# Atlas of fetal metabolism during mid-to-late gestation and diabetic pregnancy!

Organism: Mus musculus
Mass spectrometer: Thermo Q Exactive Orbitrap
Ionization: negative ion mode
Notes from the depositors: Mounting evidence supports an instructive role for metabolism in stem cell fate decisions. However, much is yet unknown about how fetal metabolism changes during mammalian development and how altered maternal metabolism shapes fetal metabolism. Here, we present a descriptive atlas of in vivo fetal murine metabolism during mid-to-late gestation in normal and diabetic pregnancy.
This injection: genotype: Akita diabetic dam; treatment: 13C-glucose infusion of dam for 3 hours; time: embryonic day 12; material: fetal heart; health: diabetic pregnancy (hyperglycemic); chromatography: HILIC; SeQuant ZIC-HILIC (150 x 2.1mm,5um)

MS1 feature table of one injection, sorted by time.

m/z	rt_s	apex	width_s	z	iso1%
270.1010	267	4.8e4	38	-	-
348.7728	267	4.3e4	41	-	-
462.0995	267	4.3e4	25	-	-
130.0808	267	3.6e4	35	-	-
339.4198	267	3.5e4	31	-	-
350.1169	267	3.3e4	38	-	-
372.1037	267	2.6e4	31	-	-
184.9512	267	2.5e4	219	-	-
223.0624	267	2.3e4	25	-	-
142.9946	267	2.1e4	34	-	-
715.4241	267	2.0e4	22	-	-
79.4702	270	2.2e5	54	-	-
592.2449	270	1.3e5	51	-	-
207.0762	270	9.8e4	28	-	-
115.0020	270	9.6e4	35	-	-
79.5817	270	7.2e4	35	-	-
482.9486	270	5.9e4	48	-	-
130.0687	270	5.3e4	38	-	-
343.7758	270	5.2e4	41	-	-
482.5483	270	4.6e4	35	-	-
308.0725	270	3.7e4	16	-	-
625.2247	270	2.2e4	25	-	-
119.0334	273	2.2e5	50	-	-
160.0964	273	2.0e5	38	-	-
593.2521	273	1.6e5	47	1	26
470.1730	273	1.2e5	44	-	-
743.2151	273	9.6e4	51	-	-
482.7486	273	5.8e4	19	-	-
300.1193	273	5.7e4	34	-	-
295.6190	273	5.3e4	35	-	-
271.0774	273	4.7e4	38	-	-
367.6104	273	3.6e4	25	-	-
130.0898	273	2.8e4	28	-	-
83.7781	273	2.8e4	44	-	-
603.6880	273	2.6e4	22	-	-
715.2707	273	2.6e4	22	-	-
146.9644	276	1.9e5	28	-	-
103.0134	276	1.7e5	28	-	-
158.1171	276	1.5e5	38	-	-
152.0086	276	1.1e5	28	-	-
220.0918	276	1.1e5	38	-	-
273.0754	276	1.0e5	31	-	-
280.0777	276	8.6e4	31	1	25
335.0400	276	6.1e4	25	-	-
496.1438	276	4.9e4	51	-	-
918.3348	276	4.5e4	22	1	63
314.7686	276	3.9e4	35	-	-
472.6533	276	3.6e4	63	-	-
296.1219	276	3.5e4	54	-	-
339.3701	276	3.3e4	54	-	-
136.0058	276	2.7e4	22	-	-
335.0848	276	2.4e4	28	-	-
182.9963	276	2.1e4	22	-	-
371.1038	279	2.2e5	44	2	36
489.4810	279	2.0e5	44	3	72
366.8589	279	1.2e5	31	2	44
247.0667	279	4.4e4	41	-	-
519.1200	279	4.1e4	25	-	-
310.0956	279	4.1e4	31	-	-
472.4028	279	3.9e4	44	-	-
283.0876	279	2.7e4	22	-	-
182.9456	279	2.7e4	62	-	-
158.1254	279	2.1e4	149	-	-
190.1436	279	1.7e4	50	-	-
201.1119	283	1.6e5	44	1	14
264.1081	283	1.3e5	38	-	-
343.4410	283	9.6e4	41	-	-
734.7259	283	6.6e4	41	2	93
545.6575	283	6.1e4	31	2	62
130.1019	283	5.7e4	38	-	-
429.8183	283	5.5e4	44	3	92
179.0653	283	4.8e4	31	-	-
322.1846	283	4.8e4	34	-	-
577.1984	283	4.1e4	44	-	-
123.9872	283	3.8e4	25	-	-
253.0491	283	3.6e4	25	-	-
387.4473	283	3.3e4	28	-	-
451.0888	283	3.3e4	25	-	-
184.0967	283	3.1e4	28	-	-
444.1972	283	3.0e4	37	-	-
106.0395	283	2.7e4	28	-	-
100.0514	283	2.7e4	28	-	-
348.0899	283	2.6e4	31	-	-
277.5799	283	2.0e4	15	-	-
176.0550	285	1.7e5	34	1	21
363.4363	285	1.2e5	47	3	59
378.1117	285	5.8e4	37	-	-
569.2266	285	3.8e4	31	-	-
162.0757	285	3.2e4	22	-	-
220.1179	285	3.2e4	37	-	-
565.1567	285	2.9e4	34	-	-
613.1518	285	2.7e4	107	-	-
389.0966	285	2.4e4	28	-	-
734.6748	285	2.4e4	31	-	-
80.5307	285	1.7e4	16	-	-
187.0711	289	1.3e5	28	-	-
390.1327	289	1.0e5	34	-	-
126.0181	289	1.0e5	28	-	-
733.2308	289	9.2e4	31	1	36
289.0861	289	5.8e4	40	3	49
